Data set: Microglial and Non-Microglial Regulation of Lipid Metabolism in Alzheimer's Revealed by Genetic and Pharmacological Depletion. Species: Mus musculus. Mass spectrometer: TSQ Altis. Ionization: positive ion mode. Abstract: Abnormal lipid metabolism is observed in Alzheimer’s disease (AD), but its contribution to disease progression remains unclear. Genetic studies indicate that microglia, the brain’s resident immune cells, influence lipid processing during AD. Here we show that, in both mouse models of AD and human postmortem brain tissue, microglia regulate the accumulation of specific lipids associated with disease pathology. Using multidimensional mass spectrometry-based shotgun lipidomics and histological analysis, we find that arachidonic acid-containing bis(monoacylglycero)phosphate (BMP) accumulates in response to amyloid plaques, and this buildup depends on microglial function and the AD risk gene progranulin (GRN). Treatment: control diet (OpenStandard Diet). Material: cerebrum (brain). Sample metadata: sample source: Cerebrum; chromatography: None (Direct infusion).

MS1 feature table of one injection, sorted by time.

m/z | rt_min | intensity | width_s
924.2 | 6.00 | 1.6e5 | 9
671.5 | 6.01 | 9.3e5 | 6
930.0 | 6.01 | 2.9e5 | 23
881.6 | 6.01 | 2.3e5 | 3
895.0 | 6.01 | 2.3e5 | 7
896.0 | 6.01 | 2.3e5 | 9
878.0 | 6.01 | 2.2e5 | 7
917.2 | 6.01 | 1.9e5 | 9
640.2 | 6.01 | 1.9e5 | 13
880.0 | 6.01 | 1.8e5 | 7
975.4 | 6.01 | 1.7e5 | 4
611.1 | 6.03 | 7.8e5 | 6
611.8 | 6.03 | 4.6e5 | 4
657.3 | 6.03 | 4.2e5 | 9
612.4 | 6.03 | 3.1e5 | 28
856.2 | 6.03 | 2.1e5 | 6
910.8 | 6.04 | 4.1e5 | 6
636.4 | 6.04 | 2.2e5 | 34
667.2 | 6.05 | 2.7e5 | 19
879.7 | 6.05 | 2.7e5 | 42
867.0 | 6.07 | 2.7e5 | 10
666.4 | 6.07 | 2.4e5 | 25
889.6 | 6.07 | 2.2e5 | 7
986.2 | 6.08 | 2.1e5 | 10
991.9 | 6.08 | 1.9e5 | 6
667.8 | 6.08 | 1.6e5 | 7
893.7 | 6.09 | 7.0e5 | 3
673.8 | 6.09 | 4.0e5 | 4
745.2 | 6.09 | 3.3e5 | 6
961.8 | 6.09 | 2.7e5 | 26
977.6 | 6.09 | 2.4e5 | 19
982.5 | 6.09 | 2.1e5 | 26
955.4 | 6.09 | 1.9e5 | 7
940.3 | 6.09 | 1.7e5 | 14
984.8 | 6.11 | 4.9e5 | 6
720.3 | 6.11 | 2.7e5 | 10
606.5 | 6.11 | 2.6e5 | 35
904.8 | 6.12 | 3.8e5 | 8
970.8 | 6.12 | 2.8e5 | 18
955.7 | 6.12 | 2.6e5 | 67
935.7 | 6.12 | 2.5e5 | 27
983.5 | 6.12 | 2.1e5 | 28
959.4 | 6.12 | 1.9e5 | 7
976.2 | 6.13 | 1.7e5 | 7
943.8 | 6.15 | 1.1e6 | 4
942.8 | 6.15 | 8.2e5 | 3
707.7 | 6.15 | 3.9e5 | 12
887.0 | 6.15 | 2.7e5 | 18
641.3 | 6.15 | 2.6e5 | 5
860.2 | 6.15 | 1.8e5 | 8
925.3 | 6.15 | 1.5e5 | 7
712.8 | 6.16 | 2.2e5 | 7
863.4 | 6.16 | 1.9e5 | 14
965.2 | 6.16 | 1.9e5 | 16
993.0 | 6.16 | 1.7e5 | 20
909.3 | 6.16 | 1.6e5 | 5
927.8 | 6.17 | 4.1e5 | 49
748.2 | 6.17 | 3.2e5 | 12
851.9 | 6.17 | 2.6e5 | 7
938.1 | 6.17 | 2.3e5 | 15
867.8 | 6.19 | 8.7e5 | 3
886.1 | 6.19 | 3.8e5 | 4
933.7 | 6.19 | 2.6e5 | 56
941.5 | 6.19 | 2.5e5 | 5
956.6 | 6.19 | 2.4e5 | 23
904.6 | 6.19 | 2.0e5 | 27
642.1 | 6.19 | 1.8e5 | 16
889.1 | 6.20 | 2.4e5 | 10
892.9 | 6.20 | 2.2e5 | 5
910.6 | 6.20 | 2.0e5 | 6
964.7 | 6.20 | 1.9e5 | 49
639.5 | 6.21 | 7.0e5 | 3
711.5 | 6.21 | 5.1e5 | 71
911.7 | 6.21 | 3.3e5 | 28
719.2 | 6.21 | 2.6e5 | 14
664.5 | 6.21 | 2.5e5 | 23
927.3 | 6.21 | 2.4e5 | 6
907.8 | 6.21 | 2.3e5 | 13
924.0 | 6.21 | 2.3e5 | 8
974.3 | 6.21 | 2.0e5 | 25
984.4 | 6.21 | 1.5e5 | 9
778.6 | 6.23 | 1.3e6 | 4
970.9 | 6.23 | 3.2e5 | 5
956.1 | 6.23 | 2.2e5 | 18
875.1 | 6.23 | 2.2e5 | 3
961.3 | 6.23 | 2.2e5 | 11
960.4 | 6.23 | 2.1e5 | 14
879.4 | 6.23 | 2.1e5 | 9
906.4 | 6.23 | 2.1e5 | 27
677.8 | 6.23 | 2.1e5 | 4
903.3 | 6.23 | 2.0e5 | 5
977.5 | 6.23 | 1.9e5 | 5
919.2 | 6.23 | 1.6e5 | 13
698.5 | 6.24 | 6.0e5 | 5
939.9 | 6.24 | 5.0e5 | 10
844.7 | 6.24 | 3.5e5 | 21
872.4 | 6.24 | 2.2e5 | 11
950.0 | 6.24 | 2.0e5 | 14
936.7 | 6.25 | 3.0e5 | 38
865.2 | 6.25 | 2.6e5 | 6
854.3 | 6.25 | 2.6e5 | 10
926.8 | 6.25 | 2.3e5 | 17
955.1 | 6.25 | 2.0e5 | 7
861.7 | 6.27 | 6.6e5 | 3
867.3 | 6.27 | 3.4e5 | 10
949.2 | 6.27 | 1.9e5 | 38
620.0 | 6.27 | 1.6e5 | 10
910.0 | 6.28 | 2.9e5 | 20
951.2 | 6.28 | 1.9e5 | 10
938.4 | 6.28 | 1.7e5 | 19
639.3 | 6.28 | 1.6e5 | 6
970.5 | 6.29 | 2.1e5 | 6
924.4 | 6.29 | 1.9e5 | 24
626.5 | 6.31 | 5.3e5 | 3
951.7 | 6.31 | 5.2e5 | 5
881.6 | 6.31 | 2.3e5 | 16
954.2 | 6.31 | 2.1e5 | 20
985.2 | 6.31 | 1.9e5 | 9
966.4 | 6.31 | 1.8e5 | 8
968.1 | 6.32 | 2.8e5 | 18
685.2 | 6.32 | 2.6e5 | 7
995.4 | 6.32 | 2.4e5 | 30
948.1 | 6.32 | 1.6e5 | 6
828.1 | 6.33 | 4.4e5 | 13
895.3 | 6.33 | 3.4e5 | 12
942.2 | 6.33 | 2.2e5 | 6
634.8 | 6.33 | 1.9e5 | 6
872.7 | 6.35 | 5.9e5 | 10
686.6 | 6.35 | 4.9e5 | 16
973.2 | 6.35 | 3.6e5 | 22
729.1 | 6.35 | 2.7e5 | 15
950.6 | 6.35 | 2.3e5 | 40
980.6 | 6.35 | 2.2e5 | 37
982.9 | 6.35 | 2.2e5 | 22
976.7 | 6.35 | 1.8e5 | 19
882.3 | 6.35 | 1.8e5 | 7
606.9 | 6.36 | 1.8e5 | 4
674.1 | 6.37 | 6.0e5 | 7
921.0 | 6.37 | 3.7e5 | 14
993.9 | 6.37 | 2.7e5 | 13
997.6 | 6.37 | 2.7e5 | 32
897.2 | 6.37 | 2.6e5 | 17
976.2 | 6.37 | 2.2e5 | 9
937.2 | 6.37 | 2.0e5 | 12
962.1 | 6.37 | 1.7e5 | 6
892.6 | 6.39 | 3.5e5 | 24
955.2 | 6.39 | 2.2e5 | 4
900.3 | 6.40 | 3.3e5 | 10
960.0 | 6.40 | 2.0e5 | 10
939.6 | 6.40 | 1.6e5 | 7
989.2 | 6.41 | 2.2e5 | 7
859.2 | 6.41 | 2.2e5 | 8
636.9 | 6.41 | 2.2e5 | 22
870.5 | 6.43 | 2.8e5 | 8
990.0 | 6.43 | 2.2e5 | 26
903.2 | 6.43 | 2.2e5 | 6
873.3 | 6.43 | 2.2e5 | 8
979.3 | 6.43 | 2.2e5 | 22
964.2 | 6.43 | 2.1e5 | 9
910.9 | 6.44 | 3.1e5 | 27
962.7 | 6.44 | 2.4e5 | 7
623.1 | 6.44 | 2.2e5 | 12
918.3 | 6.44 | 2.1e5 | 5
867.4 | 6.44 | 1.9e5 | 8
950.2 | 6.44 | 1.8e5 | 7
978.4 | 6.44 | 1.6e5 | 18
828.2 | 6.45 | 9.2e5 | 6
746.1 | 6.45 | 4.1e5 | 6
993.6 | 6.45 | 3.4e5 | 29
667.8 | 6.45 | 3.0e5 | 10
929.1 | 6.45 | 1.9e5 | 24
933.2 | 6.45 | 1.8e5 | 6
983.4 | 6.47 | 1.9e5 | 10
621.7 | 6.47 | 1.6e5 | 8
638.5 | 6.48 | 4.1e5 | 5
970.8 | 6.48 | 3.2e5 | 38
919.8 | 6.48 | 2.5e5 | 12
957.1 | 6.48 | 2.4e5 | 14
892.9 | 6.49 | 3.0e5 | 7
898.2 | 6.49 | 2.9e5 | 14
968.6 | 6.49 | 2.1e5 | 8
991.1 | 6.49 | 2.1e5 | 9
962.2 | 6.49 | 2.1e5 | 8
881.5 | 6.51 | 3.2e5 | 11
972.3 | 6.51 | 2.3e5 | 6
607.7 | 6.51 | 2.3e5 | 6
971.3 | 6.51 | 2.1e5 | 7
857.5 | 6.53 | 4.3e5 | 11
914.1 | 6.53 | 3.7e5 | 6
727.1 | 6.53 | 2.6e5 | 12
922.7 | 6.53 | 2.4e5 | 42
966.5 | 6.53 | 2.2e5 | 22
640.3 | 6.53 | 2.2e5 | 10
874.2 | 6.53 | 2.2e5 | 10
665.7 | 6.53 | 1.8e5 | 5
726.1 | 6.55 | 2.6e5 | 8
883.1 | 6.55 | 2.3e5 | 16
970.3 | 6.55 | 2.2e5 | 13
862.9 | 6.56 | 5.4e5 | 5
901.3 | 6.56 | 2.2e5 | 5
